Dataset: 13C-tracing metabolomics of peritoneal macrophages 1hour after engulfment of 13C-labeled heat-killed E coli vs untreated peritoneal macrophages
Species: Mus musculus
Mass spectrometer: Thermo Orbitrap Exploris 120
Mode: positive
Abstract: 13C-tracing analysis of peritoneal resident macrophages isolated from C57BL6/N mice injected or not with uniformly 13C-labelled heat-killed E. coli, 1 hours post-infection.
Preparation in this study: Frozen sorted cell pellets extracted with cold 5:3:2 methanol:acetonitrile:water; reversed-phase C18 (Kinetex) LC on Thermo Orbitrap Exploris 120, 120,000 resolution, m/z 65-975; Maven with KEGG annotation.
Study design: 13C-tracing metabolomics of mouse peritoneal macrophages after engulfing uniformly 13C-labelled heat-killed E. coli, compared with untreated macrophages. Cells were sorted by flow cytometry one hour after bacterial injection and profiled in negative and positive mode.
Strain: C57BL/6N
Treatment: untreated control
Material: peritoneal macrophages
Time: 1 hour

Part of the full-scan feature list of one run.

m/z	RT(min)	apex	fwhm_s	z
691.662	1.79	1.9e5	1	2
269.172	1.79	1.0e5	2	-
95.044	1.79	9.9e4	8	-
151.112	1.79	9.3e4	3	-
281.136	1.79	7.4e4	4	-
111.117	1.80	1.1e6	1	-
363.238	1.80	4.6e5	3	1
111.039	1.80	4.2e5	12	-
123.117	1.80	2.0e5	2	-
355.064	1.80	1.5e5	1	-
267.120	1.80	1.4e5	3	-
309.131	1.80	9.2e4	3	-
169.122	1.80	3.1e5	3	-
167.013	1.80	2.6e5	12	-
295.115	1.80	1.8e5	2	-
123.040	1.80	7.8e4	14	-
153.091	1.80	6.7e4	14	-
290.160	1.80	6.4e4	2	-
214.141	1.80	6.4e4	2	-
425.215	1.81	5.8e5	19	-
385.220	1.81	3.7e5	3	1
243.279	1.81	3.2e5	1	-
204.105	1.81	3.1e5	1	-
235.094	1.81	1.8e5	5	-
245.138	1.81	1.6e5	1	-
255.120	1.81	1.6e5	2	-
84.044	1.81	9.2e4	23	-
327.217	1.81	9.1e4	2	-
291.196	1.81	8.6e4	2	-
344.215	1.81	7.7e4	82	-
174.185	1.81	7.7e4	1	-
380.264	1.81	6.2e4	1	-
237.149	1.81	6.2e4	2	-
345.227	1.81	2.8e5	2	1
169.086	1.81	1.6e5	3	-
285.131	1.81	1.3e5	4	-
362.254	1.81	1.3e5	2	-
229.041	1.81	8.8e4	1	-
76.039	1.81	6.5e4	11	-
203.164	1.81	6.5e4	2	-
173.030	1.81	6.5e4	9	-
341.157	1.82	1.5e5	4	-
283.115	1.82	1.4e5	2	-
303.058	1.82	9.5e4	7	-
287.233	1.82	7.7e4	1	-
411.199	1.82	7.7e4	2	-
308.275	1.82	6.3e4	1	-
257.168	1.82	6.1e4	3	-
116.107	1.82	5.9e4	8	-
321.131	1.82	1.3e5	2	-
209.115	1.82	7.8e4	6	-
191.164	1.82	6.9e4	3	-
325.126	1.82	6.6e4	4	-
139.018	1.82	6.0e4	9	-
353.117	1.83	1.3e6	1	1
194.115	1.83	1.8e5	2	-
185.154	1.83	1.8e5	2	-
426.218	1.83	1.3e5	18	-
172.133	1.83	1.1e5	2	-
225.146	1.83	1.0e5	2	-
265.105	1.83	9.3e4	3	-
299.149	1.83	6.0e4	4	-
309.127	1.83	6.2e5	1	1
90.009	1.83	1.3e5	1	-
426.189	1.83	7.6e4	1	-
129.091	1.83	6.8e4	4	-
237.110	1.83	6.7e4	9	-
496.340	1.84	6.5e5	4	1
172.956	1.84	2.8e5	11	-
217.180	1.84	2.6e5	4	-
102.536	1.84	2.0e5	8	-
332.243	1.84	1.9e5	1	-
281.172	1.84	1.3e5	3	-
419.264	1.84	1.1e5	2	-
94.546	1.84	1.1e5	11	-
273.167	1.84	7.6e5	2	1
251.185	1.84	3.5e5	2	-
116.053	1.84	2.4e5	1	-
216.138	1.84	1.3e5	1	-
223.180	1.84	1.3e5	4	-
174.953	1.84	9.7e4	10	-
214.123	1.84	8.5e4	1	-
200.996	1.84	7.8e4	9	-
209.154	1.84	7.8e4	3	-
288.217	1.84	1.6e5	1	-
311.146	1.84	1.1e5	6	-
271.151	1.84	9.6e4	2	-
806.098	1.84	6.5e4	1	3
137.133	1.85	6.0e5	2	1
329.159	1.85	3.0e5	6	1
97.065	1.85	1.4e5	2	-
125.096	1.85	1.1e5	4	-
241.180	1.85	9.8e4	12	-
325.162	1.85	7.9e4	9	-
309.131	1.85	7.8e4	4	-
201.185	1.85	7.4e4	2	-
81.070	1.85	7.1e4	2	-
284.058	1.85	1.3e5	1	-
313.162	1.85	8.9e4	5	-
178.991	1.85	7.3e4	15	-
